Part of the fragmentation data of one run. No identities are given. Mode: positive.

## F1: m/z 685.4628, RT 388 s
109.1067   639
168.0107   958
183.1042   596
209.1547   532
250.1858   490
263.1121   532
285.1855   532
286.1874   511
313.2712   681
342.2510   596
354.8163   1000
385.3040   702
422.3365   532
497.2820   553

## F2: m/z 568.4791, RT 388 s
102.0937   284
109.1049   110
121.1036   60
143.1135   124
223.2387   66
265.2558   69
284.3016   273
288.1965   99
294.0641   177
311.2970   427
312.1891   64
312.3108   80
368.3548   1000
369.3557   271

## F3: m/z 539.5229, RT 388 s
97.1043   98
125.0990   96
163.1416   135
178.1615   107
185.1540   101
222.2209   96
247.2442   112
257.2402   149
264.3231   96
265.2486   197
275.2630   126
318.7666   90
496.2947   1000
497.2996   155

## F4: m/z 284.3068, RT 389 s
81.0720   116
107.0919   163
109.1064   129
121.0683   104
135.1141   99
174.0592   146
181.0911   144
186.0570   1000
188.0707   307
200.0736   151
222.1064   111
226.1013   693
227.0995   186
282.1602   102

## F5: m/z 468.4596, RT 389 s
93.0679   57
102.0925   213
128.1108   51
137.1081   64
164.0081   53
267.2737   50
311.2963   995
312.3020   185
328.3261   199
329.3251   56
368.3545   1000
369.3562   179
387.1696   64
413.3846   65

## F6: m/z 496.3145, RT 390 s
122.1014   521
193.1253   584
209.0712   521
244.2063   521
269.1308   500
275.1566   604
326.2863   708
340.0488   563
340.3192   1000
341.1192   542
383.3164   563
396.3918   688
397.3061   563
494.4990   521

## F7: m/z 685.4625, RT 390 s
97.1061   714
148.1201   809
168.0074   643
209.0897   762
214.1615   714
241.1643   667
284.2975   619
286.1682   1000
307.0225   595
340.2839   548
399.2650   595
409.2738   667
453.1494   571
480.4407   691

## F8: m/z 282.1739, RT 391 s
107.0573   80
120.0547   102
135.0917   63
149.1298   63
183.0669   97
208.0766   55
222.0963   89
226.0994   1000
227.0985   150
228.2365   67
238.1286   72
253.1210   77
266.1280   114
267.1362   100

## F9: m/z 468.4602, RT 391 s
81.0661   40
102.0883   50
109.1062   44
166.1615   42
311.2939   608
312.3015   75
314.1041   43
328.3204   241
329.3205   96
368.3484   1000
369.3556   245
370.3618   84
374.2845   42
394.3813   59

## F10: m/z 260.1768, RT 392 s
130.0730   216
146.0585   410
158.0630   259
159.0662   180
172.0879   165
175.0642   1000
176.0655   633
184.0273   223
188.0728   194
258.1440   367

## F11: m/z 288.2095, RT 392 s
103.0995   90
146.0634   207
158.0630   124
170.0953   78
172.0680   90
175.0652   496
184.0792   112
186.0560   1000
187.0589   144
188.0686   328
189.0732   144
285.2967   204
286.1797   864
286.2959   114

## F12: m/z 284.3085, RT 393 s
88.0808   123
102.0861   111
116.0989   114
146.0613   241
158.0632   114
175.0671   421
183.0672   184
186.0580   1000
188.0722   231
202.0930   146
226.1000   972
227.1017   136
281.8147   123
282.1609   497

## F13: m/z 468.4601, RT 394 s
95.0879   74
102.0922   79
123.1176   67
128.1179   74
234.1777   79
311.2941   601
312.2992   108
314.1061   144
328.3214   128
329.3181   101
368.3515   1000
369.3544   374
370.3621   76
412.3826   70

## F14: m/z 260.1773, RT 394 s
147.0668   275
175.0635   1000
176.0695   412
186.0534   229
187.0663   237
188.0702   214
189.0767   191
203.0871   183
258.1514   183

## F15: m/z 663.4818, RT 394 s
286.1840   172
310.3102   105
383.1438   165
439.2063   452
440.2041   132
441.2119   122
463.9586   95
495.2644   763
496.2633   325
549.8703   90
551.3322   595
552.3165   250
608.3889   122
661.4821   1000

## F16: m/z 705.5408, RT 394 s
260.1626   1000
269.2883   488
282.1572   535
284.2875   674
284.9908   605
311.3102   558
341.3896   744
342.2572   488
368.3528   721
376.7925   674
377.0771   744
391.3190   512
495.2499   651
551.3210   768

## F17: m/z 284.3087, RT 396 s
79.0588   192
93.0726   200
147.0668   216
174.0586   200
175.0634   1000
183.0747   376
186.0580   704
188.0789   224
198.1041   312
200.1999   208
201.0790   192
215.1605   256
226.1089   192
241.1443   192

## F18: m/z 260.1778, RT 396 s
121.1102   181
131.0491   220
139.9888   165
146.0653   220
147.0668   622
172.0714   150
175.0652   1000
176.0742   409
186.0832   205
188.0753   189
258.1412   283

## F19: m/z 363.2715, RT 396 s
133.1074   60
144.0983   74
149.0260   1000
150.0265   97
167.0420   66
168.0402   100
199.1461   106
228.1309   74
253.1679   54
275.2303   60
360.3437   143
361.2433   60
361.3282   57

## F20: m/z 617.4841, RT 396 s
109.0664   806
173.0845   639
180.1658   778
227.1596   889
285.1738   778
285.2815   917
286.1649   861
288.2064   667
291.1789   611
304.1989   722
352.1907   1000
442.1583   889
449.4659   611
474.4237   667

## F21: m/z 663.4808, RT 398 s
251.0527   111
286.1827   107
307.1017   90
327.0803   268
381.3095   104
383.1423   563
439.2058   521
440.2078   130
495.2669   1000
496.2688   359
551.3311   551
552.3314   227
607.3891   310
661.4940   250

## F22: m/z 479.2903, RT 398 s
88.0808   772
151.1058   1000
172.1215   828
196.1086   600
322.0514   715
401.2283   629
435.2828   600
453.2982   600
475.3404   657
477.4133   543

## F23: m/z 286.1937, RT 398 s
119.0777   105
121.1032   116
129.0502   102
151.1371   144
175.0631   1000
176.0707   316
182.0615   102
186.0549   884
188.0754   179
189.0719   151
200.0646   210
214.0773   126
260.1523   116
284.2995   396

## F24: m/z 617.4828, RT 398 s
126.0700   594
160.1293   810
178.0333   838
226.9579   594
257.1284   676
260.1523   702
286.1815   1000
287.1901   864
303.1659   649
355.0793   649
365.1790   621
365.2643   838
445.2328   730
615.4321   649

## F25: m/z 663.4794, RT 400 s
327.0710   77
383.1410   373
384.1457   68
385.2255   77
439.1980   547
440.2041   154
495.2615   1000
496.2661   350
497.2822   77
551.3269   648
552.3306   278
553.3324   68
607.3925   293
608.3860   104

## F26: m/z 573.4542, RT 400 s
163.1440   889
219.1810   750
229.1915   639
272.1728   611
303.0332   528
397.3062   528
401.2289   972
402.2510   528
417.3077   528
418.2197   1000
422.2440   722
473.3560   583
556.3619   611
570.3099   528

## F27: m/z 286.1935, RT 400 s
130.0661   168
147.0670   627
174.0589   304
175.0645   1000
184.0711   168
186.0602   882
186.1872   199
187.0665   329
188.0661   199
202.0895   572
203.0874   143
214.0870   137
272.2043   168
284.2885   335

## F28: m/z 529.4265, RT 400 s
203.0693   1000
211.1408   559
213.1554   824
245.0801   618
261.1612   647
342.2622   618
411.3397   735
418.2849   559
426.3271   647
469.3844   588
471.3474   559
510.5877   647
525.8516   882

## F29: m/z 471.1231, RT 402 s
116.0572   291
129.1230   60
158.1518   67
172.1162   1000
173.1269   65
185.1712   67
235.0570   63
259.0849   85
309.8620   76
359.3448   78
368.3579   69
385.1411   67
417.2040   72
468.4740   72

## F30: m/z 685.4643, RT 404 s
133.0856   961
148.1125   589
177.1160   1000
287.1152   549
287.1908   745
331.1751   608
354.3000   784
369.3698   589
467.9774   726
495.2594   667
497.2777   922
608.4034   628
609.3820   980
670.2043   686

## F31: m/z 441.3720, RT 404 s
80.0539   475
158.0556   475
214.1711   600
316.2903   475
327.1624   575
331.2215   475
353.1731   1000
354.3120   625
394.3139   525
399.2517   800
419.3026   550
434.2206   700
439.3225   675

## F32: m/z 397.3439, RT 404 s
123.1179   1000
394.3327   472

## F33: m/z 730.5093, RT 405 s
89.0648   26
97.1125   21
133.0856   52
317.2091   26
352.6702   22
393.3020   24
499.3020   24
685.4340   443
686.4388   1000
687.4399   384
688.4391   55
689.4393   24
725.0079   37
728.4678   23

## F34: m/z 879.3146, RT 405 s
116.0556   119
128.1450   27
172.1180   215
173.1199   25
174.1114   20
215.1330   12
217.1026   49
286.0370   96
288.0360   18
471.1061   1000
472.1082   249
473.1025   509
474.1043   89
475.1033   21

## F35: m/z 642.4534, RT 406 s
113.0631   778
155.1125   822
166.0881   1000
283.2597   866
284.1743   577
284.2710   667
286.1871   600
288.1962   1000
289.2034   711
312.2901   555
446.2834   577
471.1087   644
509.2351   889
623.3969   577

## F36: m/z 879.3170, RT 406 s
116.0555   77
172.1182   239
173.1200   21
174.1123   13
217.1138   19
286.0321   42
287.0426   13
288.0326   18
395.1588   14
471.1057   1000
472.1065   233
473.1004   532
474.1042   110
475.0999   29

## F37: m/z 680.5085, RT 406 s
251.0533   133
307.1080   115
383.1403   300
439.2016   909
440.2129   242
495.2610   1000
497.2656   121
551.3236   930
552.3287   433
573.0840   170
607.3959   494
609.4030   148
663.4648   227
664.4796   121

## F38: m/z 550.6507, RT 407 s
193.1391   323
270.1787   893
295.1629   400
298.3504   1000
299.3498   862
313.2708   400
409.2485   323
420.3735   462

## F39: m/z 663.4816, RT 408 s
251.0518   45
327.0856   100
383.1407   280
384.1475   80
439.2061   492
440.2076   96
495.2656   1000
496.2661   293
497.2687   67
551.3318   649
552.3352   212
553.3306   50
607.3921   378
608.3922   83

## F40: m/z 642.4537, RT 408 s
87.9974   443
144.0759   574
146.1028   590
166.0966   541
177.1134   688
185.0587   459
286.1768   475
357.3303   393
377.2147   1000
455.3418   443
483.4925   459
487.3262   393
499.3596   393
637.5132   672

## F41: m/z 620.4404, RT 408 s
144.0784   1000
208.1696   416
243.9444   462
270.1896   385
283.1764   446
378.2057   369
454.9298   523
463.2605   508
495.3511   385
516.3661   446
543.3751   416
544.2223   616
566.3149   416
613.3332   646

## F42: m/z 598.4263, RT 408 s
144.0989   415
171.0618   508
199.1289   584
281.1207   431
288.1317   385
314.2875   692
331.2220   415
333.1886   692
339.2157   523
384.3539   446
469.3441   385
487.3593   400
551.3381   385
596.2878   1000

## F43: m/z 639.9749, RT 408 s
85.1039   756
99.1203   708
133.0858   1000
144.0927   732
166.0884   708
188.0971   878
285.1749   732
286.1747   659
307.8237   1000
341.3203   902
399.2706   756
463.2468   756
497.3960   732
525.2829   878

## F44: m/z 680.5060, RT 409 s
363.1779   120
384.1363   161
439.2002   451
440.2074   182
495.2690   1000
496.2649   285
551.3248   837
552.3347   338
553.3244   124
607.3864   603
608.4081   101
609.4011   97
663.4584   198
664.4736   90

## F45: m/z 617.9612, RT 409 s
113.1514   780
144.0836   854
155.0969   561
177.1200   1000
199.1066   585
221.1391   756
303.1337   878
317.2323   585
333.1853   683
336.1470   659
377.2023   634
422.2712   756
483.0862   756
562.2571   585

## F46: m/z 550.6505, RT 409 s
244.1336   582
270.1902   309
298.3471   1000
418.2728   400
509.0202   491
547.3792   473

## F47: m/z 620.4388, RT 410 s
89.0587   460
166.0880   764
177.1163   1000
242.9494   517
287.1581   303
409.1708   337
421.2492   315
487.3110   281
500.3560   315
501.3260   315
523.3405   393
564.2072   382
582.5982   292
616.8643   460

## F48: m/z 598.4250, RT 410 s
89.0647   552
133.0855   985
144.0832   731
166.0916   567
177.1163   358
188.1054   1000
232.1342   702
317.2542   463
421.2230   418
428.2903   343
471.3889   358
511.0630   463
569.3317   522
596.2917   657

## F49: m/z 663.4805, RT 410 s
251.0519   66
327.0776   206
383.1411   418
384.1431   218
439.2027   794
440.2073   226
495.2662   1000
496.2673   374
497.2685   38
551.3267   896
552.3275   304
553.3311   74
607.3879   348
608.3924   157

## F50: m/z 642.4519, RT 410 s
188.1142   1000
217.0911   683
221.1481   512
289.1707   683
309.1888   561
333.1845   488
378.9861   488
399.2651   878
407.4836   731
413.2871   634
531.3910   488
576.3841   805
576.8739   707
606.8926   634

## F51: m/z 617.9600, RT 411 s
85.1037   689
133.0855   578
144.0756   778
166.0948   1000
178.1213   645
210.1140   844
385.2282   556
421.2361   711
481.7970   600
498.2766   600
499.3442   622
507.2517   822
615.4252   600
615.6860   622

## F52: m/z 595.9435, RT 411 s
80.0538   1000
89.0587   837
140.1398   592
144.0832   694
166.0880   857
186.1176   694
283.1649   735
333.1729   714
501.3117   571
525.2816   837
537.3287   755
569.2905   653
584.2917   592
593.8521   837

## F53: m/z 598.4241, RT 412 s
111.1193   369
144.0828   938
175.0942   785
177.1137   1000
183.0429   400
188.1136   569
196.1083   446
285.1841   369
288.1627   354
331.1738   354
378.1913   446
421.3919   492
534.1111   385
596.2877   862

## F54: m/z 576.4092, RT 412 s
73.0676   553
89.0524   638
111.0387   1000
166.0957   638
221.1380   489
232.0947   532
235.0756   553
261.1089   532
305.1107   766
333.1719   638
457.2960   574
537.2987   872
539.3236   553
544.2640   681

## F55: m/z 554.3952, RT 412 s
71.0120   303
244.1224   270
287.8706   303
298.3570   382
299.3487   539
303.2764   258
333.1835   596
377.2127   292
420.8294   483
421.2480   326
513.3840   258
529.5690   247
550.6356   281
551.6218   1000

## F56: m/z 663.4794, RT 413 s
289.0085   38
307.1104   48
327.0815   74
333.9824   55
383.1376   282
439.2017   669
440.2039   153
495.2634   1000
496.2677   246
551.3245   789
552.3318   268
607.3860   263
608.3927   154
609.3958   44

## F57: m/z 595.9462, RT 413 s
99.1198   857
144.0751   1000
391.1797   543
397.3050   771
413.2798   600
434.6573   971
455.4986   571
497.2281   914
530.4054   543
530.5229   628
569.3192   571

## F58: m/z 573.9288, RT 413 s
89.0584   449
133.0925   536
177.1207   391
290.2873   362
293.1613   348
297.3230   377
333.1835   1000
377.2199   420
378.2161   377
443.3378   507
513.3696   536
525.2999   362
563.7514   362
571.4108   507

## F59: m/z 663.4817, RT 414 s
251.0467   37
327.0776   96
383.1407   325
384.1414   87
439.2035   555
440.2071   139
495.2653   1000
496.2669   253
497.2679   44
551.3275   702
552.3312   243
553.3311   53
607.3901   270
608.3935   86

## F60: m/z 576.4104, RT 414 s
217.1070   718
219.1714   615
226.1522   872
244.1329   667
408.6678   564
411.1455   615
435.2299   821
441.3012   744
455.3363   564
469.3288   641
488.2256   1000
523.2672   667
546.2448   872
574.3956   615

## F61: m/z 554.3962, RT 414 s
120.0395   238
122.0662   224
199.1553   168
284.2383   154
298.3418   245
299.3494   427
363.2452   231
457.3106   175
470.6554   175
550.6382   447
551.3244   210
551.6304   1000
552.6353   413
552.8940   203

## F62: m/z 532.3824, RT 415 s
105.0047   545
116.0577   772
133.0854   932
146.0946   1000
292.2786   454
303.1883   477
345.1808   454
375.1737   682
419.2367   545
455.3499   454
485.3708   636
514.4111   477
529.3884   454
530.4448   795

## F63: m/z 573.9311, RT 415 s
87.0491   512
175.0946   1000
177.1161   535
306.1922   488
333.1959   442
377.2259   512
428.2108   674
506.3617   442
571.4204   768

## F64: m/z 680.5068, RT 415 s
109.0997   68
297.1808   72
383.1349   248
384.1461   96
439.2045   690
440.2032   232
495.2624   1000
496.2732   599
551.3309   738
552.3350   349
607.3901   750
608.3876   371
663.4500   297
664.4529   70

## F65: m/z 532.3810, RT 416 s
119.0850   783
134.0359   783
134.0950   729
195.1018   702
286.1765   648
291.1036   1000
361.1596   973
381.2111   864
391.1941   648
417.2461   621
493.2392   621
529.3980   702
529.5526   676
530.4186   838

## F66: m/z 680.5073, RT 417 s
288.1907   100
383.1465   299
439.1974   638
440.2060   173
494.9924   69
495.2616   1000
496.2813   228
497.2752   67
551.3244   748
552.3328   362
607.3902   651
608.3946   309
663.4663   232
664.4633   108

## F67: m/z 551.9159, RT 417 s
144.0758   523
159.0669   582
298.3545   1000
348.3982   463
364.2672   299
452.3365   299
469.3851   284
549.1248   299
550.3353   567

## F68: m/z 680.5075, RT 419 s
288.1969   176
383.1424   336
384.1455   87
439.2056   849
440.2048   202
495.2635   1000
496.2751   490
551.3306   792
552.3316   452
553.3309   215
607.3898   930
608.3856   417
663.4484   433
664.4462   263

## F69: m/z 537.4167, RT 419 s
174.1180   700
369.2031   700
495.2764   433
497.2392   700
535.3957   1000

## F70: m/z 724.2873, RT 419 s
439.1986   43
440.2023   21
495.2659   76
496.2694   21
551.3288   74
552.3270   30
607.3891   82
608.3947   33
663.4523   23
683.2290   102
684.2308   33
685.2375   60
685.4360   1000
686.4366   274

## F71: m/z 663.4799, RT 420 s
327.0788   81
363.1737   37
383.1399   323
384.1457   74
439.2007   683
440.2038   152
441.2041   41
495.2650   1000
496.2665   218
497.2682   36
551.3289   534
552.3284   221
607.3888   226
608.3921   107

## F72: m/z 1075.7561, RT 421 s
301.1441   22
413.2665   914
414.2714   193
415.2719   24
607.3834   10
664.4512   10
685.4366   1000
686.4388   343
687.4467   67
688.4353   15
703.4475   12

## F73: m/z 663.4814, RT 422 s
327.0773   162
383.1406   547
384.1452   88
439.2028   792
440.2076   179
441.2066   35
495.2664   1000
496.2667   331
497.2758   66
551.3279   763
552.3334   216
553.3325   60
607.3915   317
608.3891   131

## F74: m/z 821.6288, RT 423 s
158.0951   899
158.1593   559
159.1628   542
160.1131   644
161.1008   373
162.1276   474
256.2908   491
413.2672   373
488.3340   1000
495.2992   373
502.3244   373
607.3781   542
685.4356   559
762.5146   458

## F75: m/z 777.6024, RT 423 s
177.1243   222
261.1709   180
441.3139   171
444.3042   1000
444.8156   316
445.2997   333
445.7840   214
463.2447   214
472.4263   171
495.2637   188
526.2889   171
607.3882   239
663.3226   239
766.9741   188

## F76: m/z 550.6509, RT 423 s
214.2171   154
233.1156   235
298.3476   1000
299.3472   235
398.2460   162
508.3278   206
548.6151   265

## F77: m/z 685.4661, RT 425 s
255.2411   426
271.0169   443
328.0822   393
344.3048   771
359.0540   476
384.1391   410
386.3795   443
496.2719   508
497.2684   1000
552.3297   984
602.2842   639
608.4096   590
646.6685   492
683.5040   476

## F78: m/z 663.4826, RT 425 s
327.0803   136
363.1659   32
383.1397   313
384.1457   55
439.2035   476
440.2030   161
495.2638   1000
496.2679   290
497.2654   35
551.3271   741
552.3298   239
553.3290   38
607.3867   254
608.3922   115

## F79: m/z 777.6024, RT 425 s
118.0852   607
177.1076   411
197.0738   339
204.0693   518
288.1848   607
418.4016   643
437.2932   447
439.1879   339
440.2037   375
445.3136   607
495.2642   589
496.2803   482
607.3822   1000
699.9636   768

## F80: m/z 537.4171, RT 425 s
172.1166   1000
173.1181   333
174.1175   132
176.0066   229
199.1821   264
286.0356   180
286.1865   278
334.1737   264
369.2097   208
376.9658   180
470.5168   160
471.1050   444
535.2764   215
535.4681   139

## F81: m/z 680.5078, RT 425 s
307.1169   217
339.3386   292
383.1584   190
439.2014   885
495.2631   878
496.2669   332
551.3267   1000
552.3362   214
607.3884   766
608.3947   478
609.3962   227
663.4512   339
664.4442   258
665.4556   237

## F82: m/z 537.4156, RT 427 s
73.0297   173
116.0579   235
172.1156   1000
174.1169   185
286.0360   333
333.1390   148
367.1047   235
369.1000   136
397.1538   136
471.1042   383
472.1143   228
473.1046   913
476.0919   160
535.4099   179

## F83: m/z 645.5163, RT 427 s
286.1870   368
412.8148   559
413.0609   279
445.5026   677
461.2451   324
475.0495   368
497.3523   338
601.3406   1000
602.3370   941
603.4119   309
620.3129   500
635.4053   309
643.9169   559

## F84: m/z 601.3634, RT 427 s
175.1369   177
186.0568   124
219.1716   150
288.1960   216
299.1402   203
309.1217   137
395.2001   137
396.1891   163
537.2698   131
538.4080   131
599.3186   1000

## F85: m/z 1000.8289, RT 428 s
336.1813   60
338.3508   56
439.2004   186
495.2636   1000
496.2742   208
551.3295   504
552.3359   356
553.3292   85
607.3903   834
608.3942   294
609.3945   87
663.4567   714
664.4548   265
665.4697   141

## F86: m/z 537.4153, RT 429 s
89.0581   781
113.0420   805
117.0549   561
288.0319   634
313.2687   561
331.1263   488
367.1166   708
368.1187   537
369.1918   537
371.1946   488
446.2803   830
490.0132   1000
491.3969   659
535.3475   512

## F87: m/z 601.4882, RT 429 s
375.1840   591
431.2607   432
495.2902   545
505.2838   432
537.3994   432
597.6444   659
598.3992   705
599.4065   1000
599.7100   409

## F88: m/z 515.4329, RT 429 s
89.0040   67
143.0181   155
144.0211   73
145.0096   85
161.0251   233
164.1541   90
213.1076   79
217.0992   99
471.0954   102
483.3483   87
496.4682   70
512.5250   73
513.4111   1000

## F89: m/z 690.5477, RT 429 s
133.0921   54
393.1728   48
449.2341   61
525.2200   82
634.0845   45
686.4282   440
687.4434   1000
688.4407   349
688.8810   50

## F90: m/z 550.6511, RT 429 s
183.2062   284
198.0942   474
296.3337   326
297.3111   253
298.3506   1000
299.3546   168
368.3878   274
444.0883   200
494.3402   200
509.3175   432
511.3049   442
548.5980   295

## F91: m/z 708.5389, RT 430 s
147.0970   107
307.1170   134
383.1427   123
439.2007   586
440.2036   107
495.2631   1000
496.2653   216
551.3201   515
552.3256   252
607.3911   641
608.3914   178
663.4537   269
664.4562   197
705.5032   195

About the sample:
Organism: Pseudomonas aeruginosa
MS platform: microTOF LC
Extract: ethyl acetate/methanol
Strain: PA14
Genotype: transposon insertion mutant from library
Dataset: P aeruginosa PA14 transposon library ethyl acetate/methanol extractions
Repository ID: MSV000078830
